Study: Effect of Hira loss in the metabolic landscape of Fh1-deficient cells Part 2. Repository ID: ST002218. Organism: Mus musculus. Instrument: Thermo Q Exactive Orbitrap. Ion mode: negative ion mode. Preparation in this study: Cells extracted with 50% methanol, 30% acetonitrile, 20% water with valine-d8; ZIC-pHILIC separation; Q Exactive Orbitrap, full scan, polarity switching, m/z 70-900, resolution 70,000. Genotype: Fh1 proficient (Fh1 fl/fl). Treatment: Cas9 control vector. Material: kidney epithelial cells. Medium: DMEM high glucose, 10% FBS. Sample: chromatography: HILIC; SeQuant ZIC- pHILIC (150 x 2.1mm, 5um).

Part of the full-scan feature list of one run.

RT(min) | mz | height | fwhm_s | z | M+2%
11.76 | 273.157 | 1.1e5 | 5 | - | -
11.76 | 120.013 | 1.1e5 | 6 | - | -
11.76 | 265.148 | 1.1e5 | 13 | - | -
11.76 | 275.032 | 1.0e5 | 5 | - | -
11.76 | 350.041 | 9.9e4 | 8 | - | -
11.76 | 525.219 | 9.8e4 | 5 | - | -
11.76 | 117.929 | 9.7e4 | 9 | - | -
11.76 | 199.098 | 9.3e4 | 34 | - | -
11.76 | 206.047 | 9.2e4 | 19 | - | -
11.76 | 170.082 | 8.9e4 | 21 | - | -
11.76 | 306.063 | 8.8e4 | 10 | - | -
11.76 | 211.001 | 8.3e4 | 6 | - | -
11.78 | 193.035 | 9.2e5 | 9 | - | -
11.78 | 346.056 | 7.8e5 | 20 | - | -
11.78 | 258.982 | 7.0e5 | 10 | - | -
11.78 | 229.012 | 6.7e5 | 9 | - | -
11.78 | 328.059 | 6.6e5 | 8 | - | -
11.78 | 124.007 | 6.5e5 | 9 | - | -
11.78 | 283.030 | 6.1e5 | 6 | - | -
11.78 | 260.980 | 6.0e5 | 11 | 1 | -
11.78 | 239.077 | 6.0e5 | 7 | - | -
11.78 | 362.122 | 4.4e5 | 9 | - | -
11.78 | 225.062 | 3.8e5 | 7 | - | -
11.78 | 125.024 | 3.7e5 | 7 | - | -
11.78 | 171.041 | 3.5e5 | 7 | - | -
11.78 | 547.169 | 3.0e5 | 6 | - | -
11.78 | 204.051 | 2.2e5 | 7 | - | -
11.78 | 164.035 | 2.1e5 | 28 | - | -
11.78 | 381.102 | 1.9e5 | 6 | - | -
11.78 | 245.028 | 1.9e5 | 9 | - | -
11.78 | 80.917 | 1.8e5 | 11 | - | -
11.78 | 374.157 | 1.8e5 | 6 | - | -
11.78 | 722.250 | 1.7e5 | 5 | - | -
11.78 | 573.211 | 1.7e5 | 6 | - | -
11.78 | 159.030 | 1.7e5 | 10 | - | -
11.78 | 337.056 | 1.7e5 | 6 | - | -
11.78 | 78.919 | 1.6e5 | 10 | - | -
11.78 | 306.058 | 1.5e5 | 8 | - | -
11.78 | 542.186 | 1.5e5 | 6 | - | -
11.78 | 186.041 | 1.5e5 | 6 | - | -
11.78 | 189.052 | 1.3e5 | 9 | - | -
11.78 | 333.060 | 1.2e5 | 6 | - | -
11.78 | 226.109 | 1.2e5 | 9 | - | -
11.78 | 221.012 | 9.4e4 | 9 | - | -
11.78 | 360.142 | 8.6e4 | 8 | - | -
11.80 | 260.089 | 8.9e5 | 6 | - | -
11.80 | 300.049 | 6.2e5 | 18 | - | -
11.80 | 99.009 | 6.0e5 | 10 | - | -
11.80 | 133.014 | 3.0e5 | 10 | - | -
11.80 | 408.078 | 2.9e5 | 5 | - | -
11.80 | 91.040 | 2.9e5 | 225 | - | -
11.80 | 394.067 | 2.8e5 | 5 | - | -
11.80 | 261.008 | 2.3e5 | 8 | - | -
11.80 | 304.061 | 2.0e5 | 24 | - | -
11.80 | 177.040 | 1.9e5 | 9 | - | -
11.80 | 558.065 | 1.8e5 | 13 | - | -
11.80 | 246.017 | 1.6e5 | 10 | - | -
11.80 | 98.974 | 1.4e5 | 8 | - | -
11.80 | 113.036 | 1.2e5 | 44 | - | -
11.80 | 219.036 | 1.2e5 | 9 | - | -
11.80 | 294.050 | 1.1e5 | 6 | - | -
11.80 | 305.045 | 1.0e5 | 16 | - | -
11.82 | 412.075 | 7.0e5 | 6 | - | -
11.82 | 628.057 | 6.3e5 | 6 | - | -
11.82 | 259.022 | 5.2e5 | 6 | - | -
11.82 | 183.974 | 4.7e5 | 6 | - | -
11.82 | 174.947 | 4.5e5 | 6 | - | -
11.82 | 335.080 | 4.4e5 | 5 | - | -
11.82 | 228.958 | 4.0e5 | 5 | - | -
11.82 | 421.117 | 3.8e5 | 15 | - | -
11.82 | 393.068 | 3.4e5 | 5 | - | -
11.82 | 139.007 | 2.3e5 | 13 | - | -
11.82 | 191.997 | 2.1e5 | 8 | - | -
11.82 | 373.000 | 1.6e5 | 5 | - | -
11.82 | 443.099 | 1.4e5 | 4 | - | -
11.82 | 595.141 | 1.3e5 | 8 | - | -
11.82 | 219.164 | 1.1e5 | 54 | - | -
11.82 | 367.065 | 1.1e5 | 5 | - | -
11.82 | 334.083 | 1.0e5 | 5 | - | -
11.84 | 483.043 | 7.4e5 | 4 | - | -
11.84 | 357.000 | 6.6e5 | 5 | - | -
11.84 | 398.956 | 6.3e5 | 5 | - | -
11.84 | 201.017 | 5.4e5 | 8 | - | -
11.84 | 493.027 | 3.4e5 | 5 | - | -
11.84 | 393.095 | 3.4e5 | 13 | - | -
11.84 | 517.113 | 3.1e5 | 11 | - | -
11.84 | 363.034 | 2.4e5 | 5 | - | -
11.84 | 266.968 | 2.4e5 | 4 | - | -
11.84 | 288.006 | 2.4e5 | 4 | - | -
11.84 | 248.957 | 2.3e5 | 5 | - | -
11.84 | 407.123 | 2.3e5 | 5 | - | -
11.84 | 390.093 | 2.3e5 | 6 | - | -
11.84 | 291.084 | 2.1e5 | 4 | - | -
11.84 | 403.077 | 1.7e5 | 4 | - | -
11.84 | 365.050 | 1.0e5 | 5 | - | -
11.84 | 789.141 | 1.0e5 | 10 | - | -
11.84 | 324.946 | 9.0e4 | 6 | - | -
11.87 | 380.027 | 9.5e5 | 8 | - | -
11.87 | 317.028 | 5.7e5 | 5 | - | -
11.87 | 443.047 | 5.3e5 | 13 | - | -
